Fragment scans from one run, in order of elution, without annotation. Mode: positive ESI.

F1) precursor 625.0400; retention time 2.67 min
mz = np.array([622.0287, 623.0317, 540.0054, 477.9887, 558.0164, 475.9923, 393.9692, 455.9871, 415.9713, 413.9762, 541.0087, 331.9526])
abundance = np.array([100, 17, 10, 4, 4, 2, 2, 2, 1, 1, 1, 1])

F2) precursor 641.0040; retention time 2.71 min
mz = np.array([602.0239, 603.0258, 518.0064, 604.0157, 641.0009, 540.0062, 582.0084, 601.9210, 637.9698, 393.9696, 562.0057, 520.0122])
abundance = np.array([100, 14, 7, 6, 6, 6, 5, 5, 5, 5, 4, 4])

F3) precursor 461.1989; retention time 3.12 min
mz = np.array([461.1983, 459.1835])
abundance = np.array([100, 24])

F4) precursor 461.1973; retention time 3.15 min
mz = np.array([461.1996, 459.1836, 110.0694])
abundance = np.array([100, 36, 5])

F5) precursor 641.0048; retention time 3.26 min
mz = np.array([602.0219, 539.9966, 622.0273, 129.1035, 582.0176, 86.0977, 603.0222, 637.9708, 641.0048, 175.1172, 185.1656, 518.0048, 159.0938])
abundance = np.array([100, 13, 12, 11, 11, 10, 10, 9, 9, 9, 8, 8, 5])

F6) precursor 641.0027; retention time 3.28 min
mz = np.array([602.0211, 129.1024, 603.0278, 518.0012, 622.0183, 86.0974, 582.0214, 540.0046, 638.2850, 185.1625, 435.9795, 639.2982, 455.9896, 637.9760, 583.0214, 84.0808, 136.0724])
abundance = np.array([100, 13, 12, 10, 9, 9, 7, 5, 5, 5, 5, 5, 5, 4, 4, 4, 4])

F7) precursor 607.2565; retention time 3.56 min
mz = np.array([607.2562, 129.1007, 120.0807, 110.0696])
abundance = np.array([100, 12, 8, 4])

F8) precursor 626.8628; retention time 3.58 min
mz = np.array([624.0331, 623.0329, 625.0362, 541.0073, 542.0125, 622.0290, 120.0796, 233.1644, 559.0177, 86.0970, 560.0266, 478.9889, 476.9976, 477.9909, 155.0693, 624.8652, 457.9877, 540.0044, 129.1015, 415.9783, 261.1620, 187.1054, 625.3573, 416.9743, 475.9903, 479.9940, 136.0740, 413.9766, 395.9781, 110.0716, 623.8761, 393.9684, 121.0836, 213.1158, 333.9530])
abundance = np.array([100, 41, 10, 10, 8, 6, 6, 5, 5, 4, 3, 3, 3, 3, 3, 3, 2, 2, 2, 2, 2, 2, 2, 2, 2, 2, 2, 1, 1, 1, 1, 1, 1, 1, 1])

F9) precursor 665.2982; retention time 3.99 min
mz = np.array([665.2999, 622.0308, 129.1017, 86.0942, 373.1821, 475.2122, 602.0159, 120.0817, 84.0454, 110.0698, 156.0717, 662.3511, 183.1089, 661.8560, 136.0741, 155.0784, 663.2766, 286.1447, 297.6879, 334.1375])
abundance = np.array([100, 21, 5, 2, 2, 2, 2, 2, 2, 2, 2, 2, 2, 2, 2, 2, 2, 2, 2, 2])

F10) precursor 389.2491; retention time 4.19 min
mz = np.array([389.2514, 297.4876, 276.4861, 134.8119])
abundance = np.array([100, 10, 5, 3])

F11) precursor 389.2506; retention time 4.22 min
mz = np.array([389.2495, 297.4868, 317.4976, 307.4857])
abundance = np.array([100, 7, 6, 4])

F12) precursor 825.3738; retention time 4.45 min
mz = np.array([825.3757, 86.0970, 129.1016, 120.0805, 622.0323, 136.0760, 197.1256, 155.0693, 84.0837])
abundance = np.array([100, 6, 5, 5, 2, 2, 2, 2, 2])

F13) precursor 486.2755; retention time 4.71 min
mz = np.array([486.2725, 484.2551, 428.8551])
abundance = np.array([100, 11, 4])

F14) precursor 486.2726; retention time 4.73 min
mz = np.array([486.2693, 484.2508, 446.8650, 368.8807])
abundance = np.array([100, 8, 5, 5])

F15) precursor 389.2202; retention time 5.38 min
mz = np.array([389.2200, 297.4863])
abundance = np.array([100, 5])

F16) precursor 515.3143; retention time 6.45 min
mz = np.array([459.2480, 104.1072, 313.2729, 146.9811, 460.2498, 86.0976, 478.3300, 314.2777, 184.0725, 515.3118, 105.1105, 485.7784, 486.2763, 415.2239, 240.0993, 216.9775, 164.9930, 198.9638, 176.9933, 479.3342, 467.2099, 478.2628, 212.0522, 180.9590, 296.9489, 239.2344, 228.9751])
abundance = np.array([100, 45, 26, 18, 14, 7, 6, 4, 3, 3, 3, 3, 2, 2, 2, 2, 2, 2, 1, 1, 1, 1, 1, 1, 1, 1, 1])

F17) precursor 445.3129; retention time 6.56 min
mz = np.array([445.3146, 419.1763, 437.1882, 184.0757])
abundance = np.array([100, 5, 4, 2])

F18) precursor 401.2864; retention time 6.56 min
mz = np.array([401.2879, 359.1892, 339.2191, 115.9626, 133.9708, 331.2142, 184.0730, 341.1809, 149.9843])
abundance = np.array([100, 10, 10, 8, 8, 7, 7, 6, 5])

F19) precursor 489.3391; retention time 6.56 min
mz = np.array([489.3401, 419.1824, 437.1861, 383.1551])
abundance = np.array([100, 12, 8, 6])

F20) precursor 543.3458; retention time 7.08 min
mz = np.array([487.2791, 104.1076, 341.3030, 488.2849, 146.9812, 86.0972, 184.0745, 487.1931, 507.3525, 443.2491, 489.2924, 461.2633, 342.3097, 543.3528, 334.9638])
abundance = np.array([100, 31, 19, 19, 18, 7, 3, 2, 2, 2, 2, 2, 1, 1, 1])

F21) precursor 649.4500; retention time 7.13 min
mz = np.array([649.4507, 184.0724, 647.6998, 647.1934, 185.0744, 463.3027])
abundance = np.array([100, 13, 2, 2, 1, 1])

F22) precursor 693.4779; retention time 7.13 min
mz = np.array([693.4762, 184.0733, 185.0764, 124.9991])
abundance = np.array([100, 45, 3, 2])

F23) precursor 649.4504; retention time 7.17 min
mz = np.array([649.4509, 184.0719, 647.6968, 647.1934, 587.2881, 646.3778])
abundance = np.array([100, 47, 6, 5, 3, 3])

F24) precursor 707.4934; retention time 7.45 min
mz = np.array([707.4940, 184.0725, 185.0750, 311.2918])
abundance = np.array([100, 19, 1, 1])

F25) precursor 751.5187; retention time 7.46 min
mz = np.array([751.5208, 184.0741, 694.5202, 361.2796, 570.5229, 695.5190, 185.0746, 341.2996, 146.9796, 613.5590])
abundance = np.array([100, 14, 5, 3, 3, 3, 3, 2, 2, 1])

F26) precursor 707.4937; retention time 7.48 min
mz = np.array([707.4927, 184.0730, 185.0770, 341.3052])
abundance = np.array([100, 21, 2, 1])

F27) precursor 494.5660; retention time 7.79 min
mz = np.array([494.5650, 441.2182, 492.5554, 184.0729, 363.1666])
abundance = np.array([100, 5, 5, 4, 4])

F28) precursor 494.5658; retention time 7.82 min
mz = np.array([494.5678, 441.2142, 363.1703, 307.1064, 184.0749, 442.2180])
abundance = np.array([100, 15, 8, 6, 4, 4])

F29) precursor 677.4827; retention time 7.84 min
mz = np.array([677.4823, 184.0727, 185.0777, 184.0432, 535.3971, 133.0868])
abundance = np.array([100, 55, 4, 2, 1, 1])

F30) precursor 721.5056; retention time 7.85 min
mz = np.array([184.0726, 721.5071, 577.5155, 519.2688, 185.0792, 86.0980])
abundance = np.array([100, 78, 4, 3, 3, 3])

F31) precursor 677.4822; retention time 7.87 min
mz = np.array([184.0726, 677.4812, 185.0762, 313.2793, 341.3031, 124.9935])
abundance = np.array([100, 98, 6, 2, 2, 2])

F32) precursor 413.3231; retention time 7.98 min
mz = np.array([413.3239, 337.2053, 184.0695, 86.0970, 339.2202, 163.0143, 319.1902, 345.2038])
abundance = np.array([100, 10, 6, 4, 3, 3, 3, 2])

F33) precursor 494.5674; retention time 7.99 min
mz = np.array([494.5669, 441.2181, 307.1090, 364.1761, 363.1685, 184.0750])
abundance = np.array([100, 6, 4, 3, 2, 2])

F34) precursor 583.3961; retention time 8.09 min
mz = np.array([583.3942, 581.3549, 558.0146, 184.0722, 580.3495])
abundance = np.array([100, 5, 5, 5, 4])

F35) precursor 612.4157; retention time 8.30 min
mz = np.array([612.4160, 184.0736, 283.2618, 610.5843, 326.3063, 610.8781])
abundance = np.array([100, 8, 6, 5, 4, 3])

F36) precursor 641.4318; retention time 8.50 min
mz = np.array([641.4349, 184.0743, 639.3951, 283.2586, 311.3004, 621.4103, 505.2629])
abundance = np.array([100, 9, 8, 6, 5, 4, 4])

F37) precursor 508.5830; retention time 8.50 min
mz = np.array([508.5810, 505.2708, 506.2755, 184.8880, 506.5662])
abundance = np.array([100, 18, 16, 6, 5])

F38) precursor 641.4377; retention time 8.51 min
mz = np.array([641.4347, 283.2629, 184.0758, 505.2798, 639.4009, 311.2842])
abundance = np.array([100, 5, 5, 4, 3, 3])

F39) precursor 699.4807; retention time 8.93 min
mz = np.array([699.4800, 311.2943, 184.0721, 339.2866, 664.4401, 226.9490, 310.2903, 696.6451, 312.2965])
abundance = np.array([100, 11, 7, 5, 5, 4, 4, 4, 3])

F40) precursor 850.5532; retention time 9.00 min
mz = np.array([782.5676, 783.5676, 146.9814, 723.4941, 599.5042, 184.0725, 724.4975, 577.5230, 86.0967, 600.5090, 784.5829, 848.5618, 725.4986, 789.4836, 578.5227, 780.5455, 781.5576, 850.5542, 673.5126, 305.9825, 478.3254, 785.5742, 601.5072, 790.5082, 651.5396])
abundance = np.array([100, 57, 38, 31, 21, 13, 12, 11, 8, 7, 7, 5, 5, 4, 3, 3, 3, 3, 3, 2, 2, 2, 2, 2, 2])

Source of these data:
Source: Mus musculus
Instrument: impact
Preparation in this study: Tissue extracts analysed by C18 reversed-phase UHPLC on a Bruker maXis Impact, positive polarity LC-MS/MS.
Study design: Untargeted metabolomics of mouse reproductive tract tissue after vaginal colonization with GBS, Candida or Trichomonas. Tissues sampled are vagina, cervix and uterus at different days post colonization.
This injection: treatment: Candida colonization; material: uterus; method: C18 RP-UHPLC positive maXis Impact
Tags: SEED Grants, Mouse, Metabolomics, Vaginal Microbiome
